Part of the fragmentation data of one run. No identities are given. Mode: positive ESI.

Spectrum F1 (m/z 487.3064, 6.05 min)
(184.073,100)
(233.915,55)
(290.895,52)
(185.040,51)
(228.968,51)
(137.092,50)
(195.140,46)
(329.141,46)
(273.104,45)
(260.082,44)
(403.252,43)
(104.105,41)
(404.848,40)
(134.998,39)
(323.075,39)
(422.808,39)
(485.074,38)
(230.005,37)

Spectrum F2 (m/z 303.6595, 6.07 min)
(184.073,100)
(104.108,84)
(212.235,49)
(210.970,29)
(112.990,27)
(198.967,27)
(167.046,22)
(180.957,22)
(131.000,20)
(185.071,20)
(162.946,19)
(296.059,19)
(254.988,17)
(136.930,17)
(246.054,17)
(240.091,16)
(154.939,16)
(264.053,16)

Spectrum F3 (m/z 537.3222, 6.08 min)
(104.103,100)
(281.171,78)
(109.099,63)
(203.143,62)
(335.169,58)
(323.142,55)
(131.052,54)
(153.050,51)
(295.180,50)
(535.375,50)
(225.163,49)
(119.084,48)
(149.097,48)
(311.912,48)
(332.188,48)
(185.128,47)
(107.087,46)
(105.066,46)

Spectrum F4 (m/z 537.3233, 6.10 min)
(203.052,100)
(104.104,93)
(276.905,80)
(188.101,75)
(473.314,75)
(388.015,73)
(161.093,67)
(105.112,63)
(505.198,63)
(374.851,62)
(181.114,61)
(209.074,61)
(215.146,60)
(350.169,60)
(317.089,58)
(313.245,58)
(193.123,56)
(359.126,56)

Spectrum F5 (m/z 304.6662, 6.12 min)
(184.074,100)
(240.099,63)
(166.062,57)
(181.026,39)
(136.930,38)
(112.989,34)
(266.110,32)
(158.102,28)
(121.104,26)
(104.105,24)
(158.037,22)
(125.001,21)
(192.962,19)
(212.242,18)
(183.027,18)
(119.082,18)
(135.923,17)
(156.042,17)

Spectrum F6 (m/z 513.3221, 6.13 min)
(169.195,100)
(121.102,99)
(203.056,99)
(165.033,97)
(283.064,90)
(368.373,90)
(133.095,86)
(307.158,84)
(230.905,83)
(305.135,83)
(432.846,81)
(252.202,80)
(396.923,77)
(391.147,76)
(206.090,74)
(239.066,73)
(328.892,73)
(437.321,71)

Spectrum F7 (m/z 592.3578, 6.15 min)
(146.984,100)
(533.273,45)
(533.263,44)
(387.295,37)
(534.266,35)
(207.999,28)
(253.112,20)
(135.119,20)
(359.297,20)
(241.155,20)
(331.267,20)
(577.343,18)
(184.067,18)
(423.867,18)
(307.259,18)
(191.105,18)
(219.136,18)
(283.084,18)

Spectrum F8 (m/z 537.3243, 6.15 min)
(109.100,100)
(251.116,95)
(293.102,65)
(104.103,63)
(219.064,60)
(336.990,55)
(177.090,54)
(352.027,54)
(317.139,53)
(173.077,51)
(195.062,51)
(261.229,51)
(277.132,50)
(479.144,50)
(163.113,49)
(295.123,49)
(423.244,48)
(362.287,47)

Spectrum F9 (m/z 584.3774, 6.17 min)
(526.286,100)
(525.280,90)
(527.292,23)
(426.254,21)
(481.258,19)
(282.190,15)
(526.346,15)
(387.178,15)
(123.081,15)
(212.986,15)
(189.118,14)
(297.198,14)
(459.255,14)
(565.326,14)
(549.082,13)
(436.160,13)
(389.232,12)
(425.263,12)

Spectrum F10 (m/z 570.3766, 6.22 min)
(184.074,100)
(104.106,22)
(387.294,15)
(185.075,6)
(552.349,5)
(388.292,5)
(216.931,4)
(124.999,4)
(464.957,3)
(258.110,3)
(456.895,3)
(344.424,3)
(105.108,3)
(367.178,3)
(462.099,3)
(161.135,3)
(159.114,3)
(358.203,3)

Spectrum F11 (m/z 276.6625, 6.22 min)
(149.023,100)
(104.107,35)
(112.989,31)
(134.945,27)
(188.971,23)
(173.077,20)
(149.088,20)
(229.999,19)
(155.068,19)
(152.944,19)
(198.947,18)
(225.171,18)
(132.999,17)
(118.923,17)
(140.990,17)
(194.934,17)
(241.033,17)
(123.043,17)

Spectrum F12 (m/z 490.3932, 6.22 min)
(104.106,100)
(132.101,43)
(178.108,15)
(237.215,12)
(133.105,9)
(488.357,7)
(105.108,6)
(321.842,6)
(252.148,6)
(132.123,6)
(149.127,6)
(161.020,6)
(318.867,6)
(161.119,5)
(313.274,5)
(143.113,5)
(201.052,5)
(250.126,5)

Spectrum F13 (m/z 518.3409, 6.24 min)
(459.249,100)
(104.107,34)
(460.254,24)
(146.982,17)
(313.275,15)
(461.255,11)
(396.848,5)
(184.073,5)
(314.272,5)
(105.110,5)
(239.247,5)
(297.995,5)
(362.848,5)
(422.332,5)
(107.084,5)
(345.197,4)
(501.303,4)
(263.114,4)

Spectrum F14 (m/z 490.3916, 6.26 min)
(104.106,100)
(178.108,32)
(390.863,25)
(132.104,23)
(330.913,22)
(426.324,20)
(218.161,20)
(273.894,18)
(276.906,18)
(303.125,18)
(487.262,18)
(179.103,17)
(125.060,17)
(295.115,17)
(370.189,16)
(207.102,16)
(319.191,16)
(421.146,16)

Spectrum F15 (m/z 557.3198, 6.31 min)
(313.273,100)
(239.236,53)
(314.278,23)
(240.240,12)
(125.131,11)
(104.109,11)
(257.246,11)
(123.115,10)
(109.100,10)
(315.281,9)
(137.132,8)
(147.012,7)
(95.085,7)
(275.256,7)
(221.228,7)
(266.098,6)
(165.026,5)
(130.131,5)

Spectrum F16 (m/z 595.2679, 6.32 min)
(282.980,100)
(264.971,99)
(357.022,75)
(535.222,52)
(295.193,49)
(375.015,45)
(476.077,44)
(144.985,41)
(439.837,41)
(536.351,40)
(357.059,39)
(579.253,39)
(300.991,38)
(482.080,38)
(163.149,37)
(221.116,36)
(421.338,36)
(563.312,36)

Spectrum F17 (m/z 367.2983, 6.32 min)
(179.143,100)
(123.080,41)
(109.103,41)
(349.273,41)
(133.101,35)
(177.127,34)
(219.175,33)
(205.194,29)
(303.265,28)
(153.127,26)
(149.131,26)
(251.204,22)
(119.084,22)
(163.122,21)
(91.053,18)
(132.009,18)
(147.121,18)
(209.156,18)

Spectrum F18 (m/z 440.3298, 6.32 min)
(266.284,100)
(267.288,30)
(284.295,28)
(285.302,10)
(268.287,8)
(155.009,8)
(365.264,5)
(286.291,4)
(142.023,4)
(364.264,4)
(420.285,3)
(366.290,2)
(196.979,2)
(195.101,2)
(225.147,2)
(273.775,2)
(112.118,2)
(156.011,2)

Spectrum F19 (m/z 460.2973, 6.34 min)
(176.993,100)
(417.237,91)
(120.965,27)
(337.272,21)
(195.002,15)
(399.219,13)
(418.243,12)
(400.219,9)
(266.287,8)
(210.966,7)
(177.993,7)
(419.241,7)
(192.953,6)
(308.934,5)
(145.998,5)
(203.035,4)
(154.940,4)
(124.989,4)

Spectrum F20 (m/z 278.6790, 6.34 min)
(136.930,100)
(154.941,80)
(210.966,67)
(172.954,35)
(118.920,34)
(192.956,31)
(162.944,30)
(104.104,26)
(254.992,24)
(228.980,22)
(180.956,22)
(261.174,16)
(258.045,15)
(270.172,14)
(229.130,14)
(222.016,13)
(236.980,13)
(249.007,13)

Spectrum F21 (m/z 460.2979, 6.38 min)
(417.236,100)
(176.993,54)
(337.270,18)
(418.240,17)
(145.997,11)
(419.243,11)
(364.969,10)
(177.998,9)
(451.208,7)
(399.224,7)
(338.279,6)
(419.279,6)
(120.966,5)
(292.064,5)
(445.318,5)
(368.235,5)
(115.036,5)
(195.003,5)

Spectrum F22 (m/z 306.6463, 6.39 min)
(136.930,100)
(154.942,31)
(228.979,26)
(192.958,23)
(190.963,18)
(118.920,17)
(210.965,17)
(279.123,15)
(241.977,15)
(91.050,11)
(213.027,11)
(107.090,11)
(125.999,11)
(202.061,11)
(160.937,10)
(194.956,10)
(205.111,10)
(232.179,10)

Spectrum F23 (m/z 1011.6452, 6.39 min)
(438.295,100)
(389.307,47)
(439.299,32)
(440.306,26)
(390.310,21)
(573.381,20)
(574.309,19)
(482.253,15)
(575.318,13)
(710.761,12)
(266.280,11)
(698.226,11)
(640.233,11)
(482.377,10)
(556.292,10)
(793.034,10)
(619.278,10)
(184.070,10)

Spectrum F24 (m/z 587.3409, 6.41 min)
(104.106,100)
(184.074,85)
(500.205,60)
(209.077,50)
(239.056,49)
(155.009,48)
(300.983,47)
(384.206,47)
(323.876,46)
(174.141,44)
(527.213,42)
(198.964,41)
(431.243,41)
(179.111,40)
(349.186,40)
(569.772,40)
(505.194,40)
(331.266,39)

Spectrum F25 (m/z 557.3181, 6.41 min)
(239.235,100)
(313.274,94)
(314.279,27)
(387.288,22)
(109.101,21)
(257.244,16)
(240.237,13)
(138.135,13)
(134.100,13)
(155.073,13)
(181.079,13)
(105.065,13)
(425.276,12)
(451.005,12)
(500.318,12)
(137.129,12)
(507.207,12)
(331.280,11)

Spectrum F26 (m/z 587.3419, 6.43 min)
(243.185,100)
(585.300,84)
(124.076,80)
(125.076,80)
(341.256,76)
(373.216,76)
(480.260,76)
(239.087,74)
(340.198,71)
(253.154,70)
(289.224,68)
(333.201,68)
(406.298,68)
(451.357,67)
(263.165,66)
(314.932,66)
(319.198,66)
(233.115,65)

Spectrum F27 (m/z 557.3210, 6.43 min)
(239.237,100)
(313.273,91)
(137.132,35)
(257.252,25)
(387.295,25)
(314.276,24)
(332.286,22)
(275.263,21)
(95.087,18)
(193.088,17)
(166.165,16)
(217.110,16)
(121.104,16)
(331.294,15)
(555.339,15)
(123.114,14)
(133.100,14)
(355.159,14)

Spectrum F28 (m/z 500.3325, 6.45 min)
(124.076,100)
(106.065,82)
(204.042,41)
(260.067,37)
(125.000,26)
(181.029,25)
(261.067,11)
(399.139,8)
(445.271,7)
(328.359,7)
(109.102,7)
(414.829,7)
(205.040,7)
(167.080,7)
(195.088,7)
(252.114,7)
(436.423,6)
(125.076,6)

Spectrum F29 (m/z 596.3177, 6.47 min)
(509.262,100)
(207.996,62)
(389.304,38)
(510.268,36)
(491.254,27)
(195.004,23)
(429.295,20)
(106.049,13)
(390.310,12)
(120.965,12)
(411.282,11)
(535.273,10)
(511.267,9)
(104.104,9)
(525.230,8)
(536.275,8)
(176.987,6)
(411.316,6)

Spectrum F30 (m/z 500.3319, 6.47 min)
(106.064,100)
(124.075,67)
(204.040,54)
(260.067,42)
(181.025,29)
(123.118,20)
(125.000,17)
(195.106,12)
(311.146,11)
(125.133,10)
(135.081,10)
(149.090,10)
(203.030,9)
(197.113,9)
(371.170,9)
(98.983,9)
(128.949,9)
(321.385,9)

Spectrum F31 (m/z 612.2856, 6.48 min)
(525.226,100)
(507.219,92)
(508.223,51)
(526.236,39)
(373.228,30)
(452.291,25)
(120.961,25)
(555.236,24)
(123.118,23)
(315.048,23)
(405.280,22)
(371.232,22)
(195.095,21)
(353.192,21)
(115.064,20)
(507.738,20)
(401.307,20)
(415.135,19)

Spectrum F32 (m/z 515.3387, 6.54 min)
(233.097,100)
(495.274,99)
(347.182,95)
(203.053,91)
(324.149,89)
(185.046,88)
(147.030,86)
(402.853,85)
(288.879,84)
(275.151,82)
(193.160,81)
(331.087,77)
(122.056,76)
(228.950,76)
(131.005,73)
(259.104,73)
(158.964,72)
(294.129,70)

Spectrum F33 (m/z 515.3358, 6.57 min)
(259.083,100)
(256.879,63)
(399.194,57)
(484.316,57)
(367.350,56)
(305.924,55)
(405.445,50)
(456.245,49)
(123.048,48)
(263.094,48)
(258.908,47)
(365.141,47)
(159.099,46)
(473.212,46)
(256.908,45)
(319.184,43)
(427.196,43)
(142.999,41)

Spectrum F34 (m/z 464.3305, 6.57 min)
(292.299,100)
(310.310,55)
(311.311,44)
(293.304,31)
(123.043,28)
(391.277,27)
(446.308,20)
(390.276,20)
(275.159,19)
(267.190,18)
(315.168,18)
(206.976,18)
(347.223,17)
(123.112,17)
(362.927,17)
(95.086,16)
(280.925,16)
(310.101,16)

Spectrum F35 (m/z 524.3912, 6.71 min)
(184.074,100)
(262.914,16)
(277.118,14)
(303.149,14)
(421.980,14)
(326.313,14)
(389.292,14)
(360.932,14)
(372.863,13)
(352.894,13)
(445.268,12)
(220.936,12)
(280.091,12)
(468.247,12)
(206.121,11)
(364.187,11)
(480.814,11)
(185.076,11)

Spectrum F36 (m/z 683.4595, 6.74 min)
(681.396,100)
(414.844,73)
(113.060,71)
(248.204,71)
(569.147,65)
(206.093,64)
(299.102,64)
(341.208,64)
(467.231,61)
(424.256,57)
(369.240,56)
(449.887,56)
(519.172,56)
(521.181,54)
(305.107,53)
(192.146,52)
(334.980,52)
(463.851,52)

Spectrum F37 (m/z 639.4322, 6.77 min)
(269.158,100)
(301.153,85)
(372.179,85)
(484.135,82)
(105.065,81)
(349.190,81)
(270.319,74)
(197.113,72)
(357.179,69)
(478.238,69)
(207.108,68)
(307.164,68)
(335.121,68)
(151.060,65)
(199.146,65)
(213.105,65)
(483.251,63)
(636.365,63)

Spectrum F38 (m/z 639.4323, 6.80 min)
(184.076,100)
(104.106,97)
(249.114,97)
(307.024,92)
(324.381,91)
(270.319,88)
(208.131,87)
(123.085,86)
(522.039,80)
(333.171,78)
(467.854,78)
(290.986,76)
(319.233,76)
(360.254,76)
(432.302,70)
(449.244,67)
(453.773,66)
(199.141,63)

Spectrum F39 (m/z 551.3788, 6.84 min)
(184.072,100)
(461.264,44)
(549.369,42)
(195.938,39)
(349.808,38)
(353.196,33)
(305.214,32)
(368.330,32)
(548.872,31)
(261.139,30)
(459.349,30)
(462.271,30)
(241.067,29)
(297.232,29)
(307.227,29)
(349.202,29)
(548.350,29)
(407.141,28)

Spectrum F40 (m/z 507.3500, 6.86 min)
(505.342,100)
(358.218,85)
(201.106,71)
(221.863,70)
(330.811,70)
(424.944,66)
(201.168,64)
(419.315,63)
(259.947,59)
(351.164,58)
(423.199,55)
(339.149,52)
(423.792,52)
(447.256,52)
(264.118,50)
(293.173,50)
(296.940,50)
(447.311,49)

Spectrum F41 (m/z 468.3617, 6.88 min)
(294.315,100)
(295.319,45)
(98.984,21)
(392.298,21)
(155.013,20)
(312.326,18)
(313.328,16)
(448.323,15)
(230.053,13)
(466.318,11)
(309.278,10)
(173.079,10)
(297.102,10)
(109.110,9)
(183.056,9)
(142.027,9)
(361.276,8)
(372.951,8)

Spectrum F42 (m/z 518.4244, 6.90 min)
(104.106,100)
(132.102,60)
(205.077,16)
(341.234,16)
(229.115,15)
(403.080,15)
(361.174,15)
(224.950,14)
(303.680,14)
(484.298,14)
(379.179,14)
(457.202,14)
(501.280,14)
(452.249,13)
(293.163,13)
(142.093,12)
(419.245,12)
(133.104,12)

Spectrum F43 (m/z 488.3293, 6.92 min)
(445.269,100)
(176.993,51)
(446.272,21)
(145.996,14)
(195.005,13)
(447.269,9)
(365.302,7)
(120.964,7)
(427.254,6)
(479.246,5)
(366.306,5)
(164.011,5)
(192.954,4)
(220.034,4)
(471.299,3)
(97.023,3)
(234.907,3)
(312.322,3)

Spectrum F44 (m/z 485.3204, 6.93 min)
(445.268,100)
(176.994,11)
(145.997,9)
(427.259,9)
(446.270,7)
(294.315,5)
(195.005,5)
(470.292,5)
(462.226,4)
(163.105,3)
(241.218,3)
(355.725,3)
(365.133,3)
(423.801,3)
(300.904,3)
(479.242,3)
(480.235,3)
(220.034,3)

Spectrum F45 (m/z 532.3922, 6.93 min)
(473.301,100)
(104.107,48)
(474.304,25)
(475.307,9)
(473.546,6)
(105.110,6)
(216.986,6)
(485.258,6)
(212.006,6)
(256.063,5)
(146.981,5)
(262.025,5)
(298.930,5)
(376.248,5)
(409.075,5)
(333.103,5)
(221.075,5)
(107.968,5)

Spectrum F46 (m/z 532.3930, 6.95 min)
(473.298,100)
(104.105,48)
(474.299,24)
(262.023,9)
(127.078,8)
(146.981,8)
(260.059,8)
(294.318,8)
(473.397,8)
(293.173,8)
(429.258,8)
(127.107,8)
(168.091,8)
(517.348,8)
(529.335,8)
(290.026,8)
(139.119,7)
(449.219,7)

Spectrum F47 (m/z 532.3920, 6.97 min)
(473.300,100)
(104.106,41)
(474.301,26)
(236.145,19)
(377.384,18)
(403.155,17)
(347.226,16)
(197.079,15)
(154.121,15)
(176.989,14)
(382.999,14)
(230.941,13)
(529.276,13)
(280.058,13)
(287.129,13)
(331.162,13)
(454.367,13)
(106.059,13)

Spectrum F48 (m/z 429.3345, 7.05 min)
(311.297,100)
(133.070,58)
(271.151,57)
(358.023,56)
(137.092,52)
(258.880,50)
(375.184,50)
(226.947,49)
(274.887,48)
(297.899,48)
(321.139,48)
(260.060,44)
(413.241,44)
(158.967,43)
(313.306,42)
(184.078,41)
(301.095,40)
(391.329,40)

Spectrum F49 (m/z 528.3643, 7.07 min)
(124.076,100)
(204.039,68)
(260.067,42)
(106.065,38)
(181.026,19)
(125.077,16)
(186.026,14)
(125.008,13)
(102.070,12)
(205.034,12)
(292.166,11)
(165.053,11)
(261.068,11)
(104.107,11)
(393.220,11)
(107.068,10)
(213.111,10)
(298.194,10)

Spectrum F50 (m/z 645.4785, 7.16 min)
(132.102,100)
(104.107,89)
(178.113,67)
(133.103,43)
(565.283,40)
(399.260,38)
(421.807,38)
(630.440,38)
(248.053,37)
(536.857,36)
(103.055,36)
(210.080,34)
(181.077,34)
(323.178,34)
(600.298,34)
(532.766,33)
(145.067,32)
(475.816,31)

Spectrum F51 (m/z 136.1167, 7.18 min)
(121.087,100)
(120.080,53)
(119.086,21)
(101.955,20)
(104.052,18)
(91.051,17)
(105.054,16)
(106.069,15)
(122.087,14)
(134.100,13)
(65.036,12)
(122.886,8)

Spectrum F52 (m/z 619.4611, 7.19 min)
(101.055,100)
(617.372,87)
(451.124,81)
(525.214,80)
(263.155,77)
(339.277,77)
(123.039,76)
(133.088,73)
(269.168,73)
(235.131,71)
(405.284,71)
(115.077,70)
(353.155,70)
(241.104,69)
(262.920,69)
(558.250,69)
(353.203,67)
(293.132,66)

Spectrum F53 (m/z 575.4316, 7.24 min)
(316.293,100)
(409.184,98)
(322.907,94)
(347.248,92)
(300.142,91)
(225.165,87)
(378.816,87)
(249.154,86)
(387.225,84)
(334.896,83)
(209.080,79)
(111.081,78)
(175.144,78)
(293.211,73)
(344.894,73)
(247.089,71)
(315.879,71)
(487.281,71)

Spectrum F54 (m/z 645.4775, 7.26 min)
(104.107,100)
(132.103,47)
(531.326,28)
(184.073,26)
(510.281,25)
(534.183,25)
(288.913,22)
(511.176,22)
(342.879,22)
(425.274,22)
(257.131,21)
(389.150,21)
(324.163,20)
(589.316,20)
(579.794,19)
(178.901,18)
(376.898,18)
(501.213,18)

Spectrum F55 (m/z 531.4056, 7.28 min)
(473.303,100)
(107.961,94)
(342.271,82)
(320.968,78)
(227.111,74)
(361.234,73)
(388.907,68)
(98.059,67)
(249.111,65)
(290.963,65)
(305.962,62)
(366.877,62)
(175.041,57)
(225.106,57)
(405.241,57)
(416.922,56)
(439.133,56)
(344.093,54)

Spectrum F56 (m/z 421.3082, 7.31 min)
(403.280,100)
(404.286,86)
(204.110,27)
(367.197,24)
(405.282,23)
(151.036,21)
(125.065,19)
(145.120,19)
(377.145,19)
(217.066,18)
(332.209,18)
(165.012,17)
(304.895,17)
(119.082,17)
(124.085,16)
(280.161,15)
(326.910,15)
(347.308,15)

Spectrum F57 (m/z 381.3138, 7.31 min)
(179.142,100)
(191.141,50)
(332.267,44)
(133.100,41)
(153.128,40)
(321.276,39)
(285.257,38)
(349.274,37)
(303.267,36)
(107.083,30)
(135.116,28)
(193.165,28)
(350.274,26)
(293.212,26)
(131.085,25)
(121.064,24)
(151.147,24)
(175.149,24)

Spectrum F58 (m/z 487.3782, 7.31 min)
(367.195,100)
(235.137,27)
(368.193,20)
(130.066,20)
(301.174,19)
(242.965,19)
(198.123,18)
(427.216,17)
(343.148,17)
(465.666,16)
(371.151,16)
(295.184,15)
(404.276,15)
(353.202,15)
(98.987,15)
(336.187,15)
(369.194,15)
(375.195,15)

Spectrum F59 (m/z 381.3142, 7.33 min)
(179.142,100)
(123.080,77)
(349.271,66)
(293.211,58)
(331.263,52)
(95.086,49)
(303.267,46)
(133.100,43)
(293.283,38)
(153.127,37)
(151.148,37)
(121.100,35)
(123.116,35)
(135.115,35)
(175.146,31)
(137.132,31)
(294.220,31)
(165.128,30)

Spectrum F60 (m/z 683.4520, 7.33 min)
(353.209,100)
(354.209,53)
(355.208,23)
(626.295,20)
(226.964,17)
(437.070,17)
(401.260,16)
(420.778,16)
(462.836,16)
(495.318,16)
(467.213,15)
(477.033,15)
(377.256,14)
(638.215,14)
(623.311,14)
(349.206,14)
(354.143,14)
(281.135,13)

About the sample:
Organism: Acropora yongei
Instrument: maXis
Extract: 70% methanol
Method: C18 UPLC, positive ESI, maXis Q-TOF
Material: coral tissue extract
Dataset: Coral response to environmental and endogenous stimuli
